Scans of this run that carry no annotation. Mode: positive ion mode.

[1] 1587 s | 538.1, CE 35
# mz,Abundance
231.1,5
306.1,12
317.2,4
334.0,100
409.0,70
520.1,12

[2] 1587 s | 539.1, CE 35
# mz,Abundance
231.0,5
232.1,5
306.0,14
307.1,12
317.2,5
318.1,5
334.0,70
335.1,100
409.1,35
410.1,93
464.2,3
521.2,25

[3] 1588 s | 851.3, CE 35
# mz,Abundance
491.2,23
519.6,100
570.4,11
588.1,21
612.1,30
643.2,16
689.2,40
718.3,34
750.6,44
805.0,27
806.5,31

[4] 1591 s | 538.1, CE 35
# mz,Abundance
231.0,7
306.0,11
317.1,5
334.0,100
409.0,72
520.2,10

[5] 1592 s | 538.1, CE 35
# mz,Abundance
231.0,7
232.0,6
306.1,12
307.1,11
317.0,4
318.1,6
334.0,91
335.0,100
409.0,59
410.1,86
520.3,7
521.2,16

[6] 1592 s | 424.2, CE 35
# mz,Abundance
167.0,3
209.0,4
210.9,7
213.1,2
227.0,100
319.0,3
378.2,3
391.2,3
398.1,2
405.6,3
406.3,6
407.2,2
408.8,3
414.4,2

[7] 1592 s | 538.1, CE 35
# mz,Abundance
231.0,4
233.2,3
306.1,3
307.1,4
308.1,11
319.1,5
334.0,23
335.0,26
336.1,100
409.0,9
410.1,22
411.1,77
521.4,3
522.2,13

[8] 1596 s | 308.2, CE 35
# mz,Abundance
112.0,2
129.0,2
146.0,6
147.1,6
155.0,2
163.0,3
220.1,8
221.1,13
234.1,12
235.1,31
251.1,4
252.1,9
291.1,26
292.2,100

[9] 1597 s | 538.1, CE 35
# mz,Abundance
231.0,7
232.1,4
306.1,8
307.0,13
318.1,5
334.1,71
335.0,100
409.1,37
410.0,92
521.1,19

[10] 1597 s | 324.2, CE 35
# mz,Abundance
212.1,3
268.1,100

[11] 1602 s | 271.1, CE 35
# mz,Abundance
150.1,14
152.0,36
175.0,5
176.1,8
184.0,5
209.0,4
219.0,14
225.0,3
227.0,100
237.0,35
253.0,3

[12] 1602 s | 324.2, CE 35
# mz,Abundance
212.1,3
268.1,100

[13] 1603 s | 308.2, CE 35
# mz,Abundance
146.0,5
147.1,4
154.9,3
156.1,2
163.0,2
220.1,5
221.1,11
234.1,12
235.1,31
252.1,7
291.2,25
292.2,100
299.7,4
300.4,4

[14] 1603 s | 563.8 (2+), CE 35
# mz,Abundance
211.0,5
229.0,11
247.0,7
265.1,21
299.7,51
365.6,30
370.1,5
431.8,10
497.7,17
545.1,5
554.6,4
598.4,41
730.4,100
862.3,24

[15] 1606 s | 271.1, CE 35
# mz,Abundance
150.0,18
151.9,40
175.0,6
176.1,8
184.0,5
209.0,4
219.1,14
225.1,4
227.0,100
237.1,35
252.8,2

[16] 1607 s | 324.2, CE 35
# mz,Abundance
212.1,3
268.1,100

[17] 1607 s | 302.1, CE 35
# mz,Abundance
121.9,100
139.9,30
181.0,10
284.2,4
292.9,9

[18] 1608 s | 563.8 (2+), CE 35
# mz,Abundance
229.0,11
247.0,12
265.0,19
299.7,45
365.6,33
370.3,4
431.5,34
497.7,13
544.9,5
546.1,14
554.6,5
598.4,48
730.4,100
862.4,18

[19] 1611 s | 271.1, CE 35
# mz,Abundance
149.9,15
151.9,41
162.9,2
175.0,6
176.0,8
184.0,4
208.9,4
219.1,15
225.1,4
227.0,100
237.0,40
252.9,3

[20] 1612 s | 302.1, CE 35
# mz,Abundance
121.9,100
140.0,11
180.9,13
187.0,2
284.1,4
293.3,7
295.5,2

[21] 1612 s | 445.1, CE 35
# mz,Abundance
148.2,13
281.2,33
282.1,42
283.2,100
358.9,11
380.6,14
399.1,23
407.7,30
409.3,11
427.1,67
428.0,16
435.9,43
436.8,12
438.6,15

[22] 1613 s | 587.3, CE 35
# mz,Abundance
245.1,23
342.1,4
377.2,100
425.4,2
455.3,53
468.1,2
474.3,14
497.3,16
498.3,5
543.2,2
551.2,3
569.4,4

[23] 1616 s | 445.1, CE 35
# mz,Abundance
203.1,10
204.3,9
213.2,7
227.0,9
281.1,33
282.1,43
283.1,100
312.1,7
330.1,15
407.7,10
413.3,6
417.5,13
427.3,25
428.5,7

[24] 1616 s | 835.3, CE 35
# mz,Abundance
429.3,100
569.3,13
637.7,7
703.1,11
733.1,5
738.6,21
743.5,18
745.1,6
774.5,13
785.8,22
792.7,8
817.6,10
827.5,27

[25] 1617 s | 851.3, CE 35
# mz,Abundance
544.0,43
587.4,68
596.5,21
626.9,28
647.6,47
653.1,40
665.3,43
671.1,14
748.4,100
760.5,11
794.5,22
802.0,73
832.1,27
833.7,18

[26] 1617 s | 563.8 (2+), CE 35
# mz,Abundance
211.0,3
229.0,15
247.0,5
264.9,19
299.2,3
299.8,30
365.6,24
431.7,29
489.2,2
497.7,9
546.2,3
598.4,42
730.4,100
862.5,22

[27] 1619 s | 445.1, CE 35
# mz,Abundance
147.1,6
227.0,6
281.1,36
282.1,49
283.2,100
312.4,8
324.1,7
330.2,14
361.2,5
409.3,7
413.2,6
427.2,40
428.1,8
436.1,6

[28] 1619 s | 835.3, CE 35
# mz,Abundance
379.4,4
413.4,2
429.2,100
554.1,3
566.5,5
568.4,3
584.0,2
606.3,3
627.6,3
649.0,7
685.5,12
749.7,20
807.2,9
817.2,11

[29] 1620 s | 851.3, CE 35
# mz,Abundance
439.2,18
444.8,30
494.4,16
607.0,16
622.1,33
770.4,95
775.4,20
806.8,46
834.0,100

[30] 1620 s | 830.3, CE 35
# mz,Abundance
332.2,24
367.2,17
530.5,20
565.0,19
608.4,25
637.8,17
697.2,34
698.5,19
739.6,17
756.7,20
763.0,22
807.0,100
812.5,17
819.3,60

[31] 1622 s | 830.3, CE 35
# mz,Abundance
361.5,21
379.1,30
433.2,27
463.3,20
506.2,19
565.2,31
566.4,36
605.8,38
697.5,38
698.6,22
739.3,36
741.4,16
786.6,100
812.1,38

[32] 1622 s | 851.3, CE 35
# mz,Abundance
399.2,7
427.0,7
444.2,13
445.1,38
550.9,45
620.5,26
687.1,9
722.3,8
753.0,10
760.1,29
764.5,21
801.5,42
802.1,23
825.5,100

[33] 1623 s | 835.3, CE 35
# mz,Abundance
368.3,4
429.1,100
474.3,4
625.3,2
741.7,2
779.0,3
816.3,3

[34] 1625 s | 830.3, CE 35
# mz,Abundance
377.1,69
397.5,26
474.3,23
476.1,41
550.5,32
565.2,37
566.5,45
607.3,23
697.3,100
698.5,34
700.3,29
715.4,76
739.7,24
812.3,63

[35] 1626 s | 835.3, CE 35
# mz,Abundance
351.8,33
429.4,100
430.1,30
622.2,32
675.7,14
700.3,23
704.3,31
707.4,17
751.2,16
754.5,54
769.3,17
771.8,22
773.1,75
824.2,64

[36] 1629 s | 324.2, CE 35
# mz,Abundance
212.1,3
268.1,100

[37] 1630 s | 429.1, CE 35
# mz,Abundance
267.2,2
282.2,4
283.2,5
325.2,2
371.0,2
375.4,2
384.7,2
393.2,2
411.2,100
412.3,5

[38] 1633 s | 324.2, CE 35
# mz,Abundance
212.1,3
268.1,100

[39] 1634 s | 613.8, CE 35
# mz,Abundance
227.3,13
278.0,13
355.2,66
376.4,11
439.2,14
451.9,13
474.2,14
482.8,21
484.3,100
582.7,24
595.2,48
596.2,16
599.3,31
604.5,15

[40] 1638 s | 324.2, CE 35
# mz,Abundance
212.1,2
268.1,100

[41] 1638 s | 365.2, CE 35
# mz,Abundance
283.9,4
302.0,65
319.4,10
320.1,100
336.6,2
347.3,10
355.9,7

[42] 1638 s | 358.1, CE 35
# mz,Abundance
147.0,22
211.2,11
226.1,11
229.1,11
297.4,15
312.1,14
314.0,29
335.8,20
339.3,32
340.1,53
343.5,15
346.2,28
348.9,100
350.0,14

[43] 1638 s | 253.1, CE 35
# mz,Abundance
119.9,100
181.9,2
235.0,54
236.0,50
243.8,4

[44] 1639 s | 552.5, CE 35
# mz,Abundance
334.0,20
371.1,29
406.1,21
411.8,20
433.7,23
491.4,21
503.3,30
523.3,38
530.6,33
534.1,64
535.1,100
539.9,65
543.7,43
544.3,19

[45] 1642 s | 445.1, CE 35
# mz,Abundance
203.2,22
265.1,15
281.1,29
282.2,37
283.2,96
287.2,12
290.2,12
383.0,13
399.4,14
403.2,19
408.8,22
427.2,100
429.4,16
433.5,17

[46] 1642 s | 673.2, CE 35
# mz,Abundance
310.5,25
469.9,20
471.0,21
523.2,16
537.9,23
540.3,16
568.9,30
575.3,21
632.6,36
641.8,27
654.1,86
654.7,50
655.4,100
664.4,26

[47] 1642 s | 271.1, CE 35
# mz,Abundance
150.0,17
151.9,43
175.0,5
176.0,8
184.0,6
209.1,4
212.1,3
219.0,14
225.0,4
227.0,100
237.1,37
253.1,7

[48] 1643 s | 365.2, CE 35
# mz,Abundance
284.1,5
290.1,3
302.0,67
308.2,2
319.9,100
347.2,7
355.7,7

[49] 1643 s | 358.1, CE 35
# mz,Abundance
147.0,29
169.0,37
261.3,22
268.2,25
298.1,26
303.2,21
306.1,32
311.0,21
312.4,34
329.0,43
330.2,28
340.1,95
341.0,32
349.0,100

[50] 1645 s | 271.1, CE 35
# mz,Abundance
150.0,16
152.0,41
163.1,2
175.0,5
176.0,9
184.0,4
209.1,4
219.0,14
225.0,3
227.0,100
237.1,38
253.1,3

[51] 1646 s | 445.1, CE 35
# mz,Abundance
203.1,41
260.1,19
282.2,30
283.3,46
324.4,27
395.3,51
395.9,26
399.3,20
412.3,52
425.6,41
427.3,100
431.2,24
433.4,29
435.6,65

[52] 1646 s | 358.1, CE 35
# mz,Abundance
147.0,23
196.0,33
211.1,21
244.1,24
306.0,27
322.1,32
339.3,36
340.0,84
340.9,51
346.4,40
348.6,87
349.2,100
350.3,42
352.1,40

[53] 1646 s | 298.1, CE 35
# mz,Abundance
118.9,4
135.9,2
166.0,100
280.1,6
281.0,2
282.1,2

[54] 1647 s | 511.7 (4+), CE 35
# mz,Abundance
493.2,3
499.5,12
561.7,3
563.8,3
567.4,11
578.1,6
599.9,18
626.9,12
632.9,100
633.7,4
642.6,11
657.4,3
707.2,9
850.8,4

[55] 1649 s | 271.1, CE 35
# mz,Abundance
149.9,16
152.0,39
175.1,4
176.1,8
184.1,3
209.1,4
219.1,15
225.0,3
227.0,100
237.1,35
253.1,3

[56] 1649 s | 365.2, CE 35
# mz,Abundance
200.1,2
222.0,7
284.0,3
302.0,73
307.9,4
319.4,20
320.0,100
330.2,2
347.1,10
355.8,3
356.8,3

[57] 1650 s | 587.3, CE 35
# mz,Abundance
245.1,29
287.2,3
324.0,2
342.2,4
377.1,100
455.2,56
474.3,13
497.3,8
533.3,3
566.0,4
569.4,3
570.2,3
578.1,3

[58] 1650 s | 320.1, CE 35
# mz,Abundance
129.0,4
129.8,5
139.9,3
140.9,4
147.1,15
158.0,3
188.0,12
201.0,6
284.0,21
295.2,3
299.6,3
302.0,100
310.8,12
313.8,7

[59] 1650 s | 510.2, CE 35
# mz,Abundance
168.9,25
284.1,27
330.9,28
393.5,25
460.3,41
463.8,51
485.1,27
486.3,26
489.1,28
489.7,37
492.1,100
495.0,30
498.0,36
501.0,43

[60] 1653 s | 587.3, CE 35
# mz,Abundance
211.0,2
245.1,26
287.2,7
341.0,3
342.2,7
377.2,100
455.3,60
474.3,13
497.2,10
543.1,5
568.4,2
569.3,7
578.2,2

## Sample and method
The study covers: Daucus carota, Capsicum annuum, Malus pumila, Brassica oleracea var. italica
MS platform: LTQ-FT (Thermo Fisher Scientific)
Run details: organism: Capsicum annuum; tissue: fruit; isolate: KDRI2022_SE62_KP008
Data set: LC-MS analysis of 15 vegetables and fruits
